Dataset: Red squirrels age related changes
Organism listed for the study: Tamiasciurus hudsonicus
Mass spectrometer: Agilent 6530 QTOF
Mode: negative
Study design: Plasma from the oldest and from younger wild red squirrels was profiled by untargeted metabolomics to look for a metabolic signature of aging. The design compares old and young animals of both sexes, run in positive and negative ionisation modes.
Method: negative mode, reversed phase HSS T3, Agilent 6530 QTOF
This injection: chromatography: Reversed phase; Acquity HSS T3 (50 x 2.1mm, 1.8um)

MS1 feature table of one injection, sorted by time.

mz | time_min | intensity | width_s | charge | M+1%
425.145 | 10.56 | 1.8e3 | 4 | 1 | 22
188.071 | 10.58 | 2.5e3 | 5 | - | -
269.150 | 10.59 | 4.3e3 | 6 | - | -
203.128 | 10.62 | 1.9e3 | 5 | - | -
215.037 | 10.65 | 2.2e3 | 33 | - | -
604.316 | 10.69 | 2.6e3 | 4 | 2 | 70
931.481 | 10.70 | 1.5e3 | 4 | 1 | 38
169.123 | 10.77 | 2.7e3 | 5 | - | -
213.112 | 10.77 | 2.3e3 | 5 | - | -
294.113 | 10.79 | 2.1e3 | 7 | - | -
589.232 | 10.79 | 1.5e3 | 8 | 1 | 34
317.115 | 10.80 | 3.7e3 | 5 | 1 | 16
785.814 | 10.81 | 5.4e3 | 4 | 2 | 84
487.305 | 10.82 | 1.7e3 | 7 | - | -
265.851 | 10.82 | 1.5e3 | 23 | - | -
363.181 | 10.87 | 1.4e3 | 4 | - | -
259.027 | 10.88 | 1.9e3 | 15 | - | -
242.946 | 10.89 | 1.4e3 | 11 | - | -
209.078 | 10.94 | 3.1e3 | 5 | 1 | 16
926.374 | 10.94 | 3.0e3 | 4 | 1 | 44
411.131 | 10.99 | 1.8e3 | 16 | - | -
775.315 | 11.01 | 4.8e3 | 5 | 2 | 64
688.785 | 11.02 | 2.3e3 | 4 | 2 | 80
242.944 | 11.07 | 1.5e3 | 10 | - | -
140.986 | 11.07 | 3.2e3 | 406 | - | -
389.091 | 11.09 | 2.1e3 | 7 | - | -
207.836 | 11.10 | 2.9e3 | 63 | - | -
983.497 | 11.10 | 1.5e3 | 4 | 2 | 137
485.167 | 11.13 | 5.4e3 | 5 | 1 | 30
599.250 | 11.15 | 2.4e3 | 6 | 1 | 35
317.114 | 11.23 | 6.3e3 | 5 | 1 | 16
203.128 | 11.23 | 5.0e3 | 4 | 1 | 11
273.125 | 11.23 | 1.5e3 | 6 | - | -
955.973 | 11.24 | 4.3e3 | 3 | - | -
957.973 | 11.24 | 1.7e3 | 3 | - | -
393.156 | 11.25 | 2.4e3 | 6 | 1 | 28
194.046 | 11.26 | 1.5e3 | 5 | - | -
171.102 | 11.27 | 4.7e3 | 8 | 1 | 11
699.859 | 11.32 | 4.7e3 | 4 | 2 | 71
178.977 | 11.32 | 2.9e3 | 249 | - | -
681.870 | 11.33 | 1.0e4 | 5 | 2 | 78
666.865 | 11.33 | 2.0e3 | 4 | 2 | 60
717.846 | 11.33 | 1.6e3 | 5 | 2 | 63
383.154 | 11.37 | 3.8e3 | 11 | 1 | 32
249.026 | 11.38 | 1.7e3 | 10 | - | -
242.946 | 11.43 | 1.6e3 | 25 | - | -
317.115 | 11.47 | 3.6e3 | 5 | 1 | 27
273.124 | 11.47 | 1.9e3 | 4 | - | -
205.839 | 11.48 | 3.1e3 | 104 | - | -
237.023 | 11.48 | 3.0e3 | 22 | - | -
221.946 | 11.55 | 1.5e3 | 66 | - | -
345.155 | 11.67 | 9.5e3 | 6 | 1 | 22
223.108 | 11.69 | 2.4e3 | 5 | - | -
132.867 | 11.70 | 1.9e3 | 98 | - | -
331.130 | 11.72 | 3.7e3 | 5 | 1 | 25
242.944 | 11.74 | 1.6e3 | 6 | - | -
803.394 | 11.76 | 3.8e3 | 5 | 1 | 50
199.097 | 11.77 | 1.7e3 | 7 | - | -
227.038 | 11.81 | 2.2e3 | 22 | - | -
345.155 | 11.91 | 3.2e3 | 6 | 1 | 25
361.223 | 11.92 | 4.0e3 | 7 | - | -
227.088 | 11.92 | 2.0e3 | 4 | - | -
405.177 | 11.92 | 3.1e3 | 5 | 1 | 20
544.254 | 11.94 | 4.2e3 | 5 | 2 | 63
160.842 | 11.96 | 6.6e3 | 27 | - | -
162.839 | 11.96 | 5.7e3 | 29 | - | -
309.129 | 11.97 | 1.8e3 | 7 | - | -
209.081 | 11.99 | 7.0e3 | 5 | 1 | 11
255.113 | 12.00 | 4.9e3 | 5 | 1 | 20
251.092 | 12.01 | 2.3e3 | 6 | - | -
439.162 | 12.04 | 2.7e3 | 5 | 1 | 27
973.456 | 12.07 | 3.0e3 | 5 | 2 | 108
242.948 | 12.07 | 1.6e3 | 17 | - | -
347.151 | 12.10 | 4.4e3 | 5 | 1 | 22
331.130 | 12.16 | 6.2e3 | 5 | 1 | 21
707.763 | 12.17 | 6.1e3 | 5 | 2 | 64
718.754 | 12.17 | 2.0e3 | 5 | 2 | 69
164.836 | 12.19 | 1.9e3 | 16 | - | -
628.727 | 12.21 | 4.5e3 | 5 | 2 | 68
639.719 | 12.21 | 1.7e3 | 5 | 2 | 59
421.061 | 12.22 | 4.4e3 | 15 | - | -
157.087 | 12.26 | 6.9e3 | 9 | 1 | 10
367.908 | 12.27 | 1.6e3 | 6 | - | -
369.907 | 12.27 | 1.5e3 | 5 | - | -
255.114 | 12.27 | 8.0e3 | 9 | 1 | 21
265.025 | 12.27 | 5.0e3 | 5 | 1 | 17
437.122 | 12.27 | 2.8e3 | 4 | 1 | 28
337.023 | 12.27 | 2.0e3 | 6 | - | -
332.939 | 12.27 | 1.7e3 | 4 | - | -
387.183 | 12.27 | 1.5e3 | 10 | - | -
343.043 | 12.28 | 2.2e3 | 4 | - | -
276.056 | 12.28 | 2.1e3 | 5 | 1 | 18
967.537 | 12.29 | 2.1e3 | 5 | 1 | 54
331.130 | 12.30 | 1.1e4 | 6 | 1 | 22
199.097 | 12.31 | 2.1e3 | 5 | - | -
224.061 | 12.31 | 1.7e3 | 12 | - | -
265.851 | 12.31 | 1.7e3 | 75 | - | -
399.118 | 12.31 | 1.5e3 | 6 | - | -
299.105 | 12.32 | 2.3e3 | 6 | - | -
221.946 | 12.34 | 1.6e3 | 54 | - | -
